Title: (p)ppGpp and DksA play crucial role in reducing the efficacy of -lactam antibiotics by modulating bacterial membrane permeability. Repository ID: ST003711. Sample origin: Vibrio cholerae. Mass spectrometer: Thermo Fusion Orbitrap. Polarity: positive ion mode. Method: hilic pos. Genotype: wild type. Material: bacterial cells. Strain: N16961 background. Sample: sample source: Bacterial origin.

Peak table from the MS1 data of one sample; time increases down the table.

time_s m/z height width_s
462 358.770 1.2e4 30
462 212.844 8.7e3 43
462 514.705 7.9e3 14
462 344.735 7.3e3 28
462 426.681 7.2e3 30
462 484.254 7.1e3 48
462 460.757 7.0e3 11
462 476.731 6.8e3 9
462 207.159 6.6e3 39
462 446.120 5.9e3 16
464 234.834 3.1e4 142
464 156.077 2.3e4 124
464 294.790 2.1e4 46
464 356.772 1.8e4 41
464 297.058 1.5e4 142
464 334.790 1.3e4 94
464 418.773 1.1e4 44
464 318.816 1.0e4 43
464 416.728 8.6e3 25
464 300.812 7.7e3 115
464 414.731 7.7e3 30
464 260.858 7.1e3 66
464 354.746 6.7e3 28
466 394.746 7.4e3 46
466 382.796 7.4e3 20
466 452.705 7.1e3 27
466 145.097 6.9e3 112
466 247.094 5.9e3 21
468 216.868 3.3e4 80
468 286.777 1.9e4 62
468 316.837 1.5e4 44
468 141.139 1.3e4 14
468 210.847 1.3e4 39
468 392.749 8.4e3 76
468 430.705 8.3e3 23
468 137.065 8.2e3 135
468 75.100 7.6e3 46
468 144.102 7.4e3 94
468 552.661 6.6e3 12
468 432.702 6.2e3 32
469 298.814 2.2e4 188
469 152.888 1.6e4 128
469 289.141 9.0e3 146
469 576.688 7.4e3 16
469 288.774 7.1e3 53
469 86.097 6.4e3 85
471 292.793 2.8e4 59
471 138.066 1.9e4 108
471 348.759 1.9e4 44
471 236.831 1.0e4 163
471 390.769 1.0e4 46
471 218.866 9.6e3 51
471 108.056 7.7e3 69
471 428.037 7.6e3 98
471 556.703 7.3e3 36
473 284.779 1.4e4 57
473 228.813 8.0e3 34
473 392.767 6.7e3 39
473 518.729 6.2e3 16
475 196.878 5.9e4 91
475 330.766 8.0e3 69
475 336.788 7.7e3 124
475 318.835 7.2e3 27
475 141.114 6.7e3 53
475 174.087 6.5e3 16
475 294.855 5.9e3 12
477 127.123 4.8e4 57
477 290.800 2.6e4 286
477 152.092 1.9e4 9
477 360.709 1.1e4 75
477 198.876 1.0e4 137
477 468.679 8.3e3 69
477 334.809 6.7e3 16
477 592.662 6.3e3 39
477 492.705 5.9e3 37
478 308.767 2.7e4 403
478 270.810 1.8e4 108
478 350.757 1.1e4 44
478 370.720 1.1e4 55
478 272.808 9.0e3 99
478 554.705 9.0e3 23
478 230.810 8.0e3 46
478 494.703 6.5e3 28
478 402.702 6.3e3 44
480 368.722 1.8e4 59
480 332.811 1.1e4 87
480 242.284 8.4e3 319
480 306.740 7.9e3 151
480 334.303 6.4e3 64
482 310.764 2.3e4 373
482 184.144 2.0e4 18
482 366.725 1.5e4 62
482 195.123 1.1e4 23
482 174.113 6.4e3 53
482 213.847 6.3e3 41
484 133.134 2.5e4 21
484 148.060 1.4e4 91
484 221.138 7.9e3 726
484 544.656 7.1e3 240
484 323.299 6.5e3 62
484 542.611 6.1e3 30
485 112.051 1.4e4 277
485 328.769 1.0e4 67
485 442.655 9.1e3 66
485 404.699 8.0e3 80
487 226.821 3.2e4 412
487 292.798 1.4e4 172
487 355.012 7.7e3 60
487 142.086 7.4e3 103
487 97.076 6.0e3 11
489 344.743 1.4e4 106
489 306.787 9.8e3 101
489 406.744 7.7e3 247
489 530.679 7.7e3 53
489 554.706 6.9e3 9
489 112.112 6.8e3 53
489 528.682 6.2e3 39
489 118.094 5.9e3 96
491 176.093 1.4e4 275
491 234.243 6.4e3 12
491 444.652 6.1e3 44
491 179.064 6.1e3 18
491 239.149 5.8e3 57
493 250.865 1.7e4 426
493 195.123 1.1e4 21
493 466.682 6.6e3 43
493 111.067 6.3e3 156
494 174.896 4.5e4 250
494 454.605 8.3e3 41
494 99.117 7.9e3 48
494 504.656 6.2e3 18
496 83.061 2.9e4 314
496 292.220 1.0e4 256
496 418.676 7.1e3 94
496 127.050 6.7e3 20
496 143.082 6.1e3 46
496 230.815 5.9e3 16
496 315.253 5.8e3 121
498 228.818 2.1e4 449
498 214.850 1.5e4 149
498 308.784 7.7e3 94
498 568.635 6.7e3 25
500 212.852 5.8e4 236
500 380.673 7.3e3 126
500 537.166 6.4e3 53
500 213.185 6.0e3 39
501 364.733 1.3e4 300
501 346.740 1.2e4 144
501 179.128 6.3e3 27
501 362.707 5.9e3 43
501 141.066 5.8e3 20
503 133.097 1.3e4 12
503 288.782 1.2e4 222
503 394.347 7.0e3 32
503 173.092 6.6e3 9
503 106.065 6.4e3 92
505 176.894 9.2e3 60
505 456.632 8.3e3 11
505 150.027 6.2e3 69
505 452.608 6.2e3 51
508 179.064 5.9e3 12
510 354.916 8.9e3 11
510 207.051 8.0e3 9
510 282.279 7.4e3 193
510 252.863 6.8e3 114
510 562.628 6.4e3 12
510 416.915 6.2e3 35
510 143.082 6.2e3 66
512 130.086 7.1e4 12
512 296.957 1.3e4 12
512 263.249 1.0e4 115
512 298.955 9.1e3 9
512 124.087 7.2e3 286
514 84.081 4.4e4 20
514 128.071 2.0e4 20
514 99.092 1.8e4 14
514 280.983 1.2e4 12
514 420.673 9.7e3 169
514 171.102 6.0e3 20
516 70.065 2.1e4 25
516 309.227 7.1e3 215
516 167.048 7.0e3 130
516 126.055 6.5e3 59
517 130.098 8.6e4 14
517 213.075 1.7e4 12
517 112.087 1.6e4 12
517 129.114 8.7e3 9
517 145.108 7.5e3 7
517 146.092 7.0e3 11
517 248.186 6.8e3 94
517 128.082 6.3e3 12
519 127.098 3.6e4 14
519 124.059 5.8e3 14
521 378.675 8.9e3 295
521 141.114 7.7e3 44
521 122.097 5.9e3 66
523 106.086 8.1e3 34
523 324.759 6.4e3 158
526 386.694 1.2e4 289
528 195.123 1.3e4 34
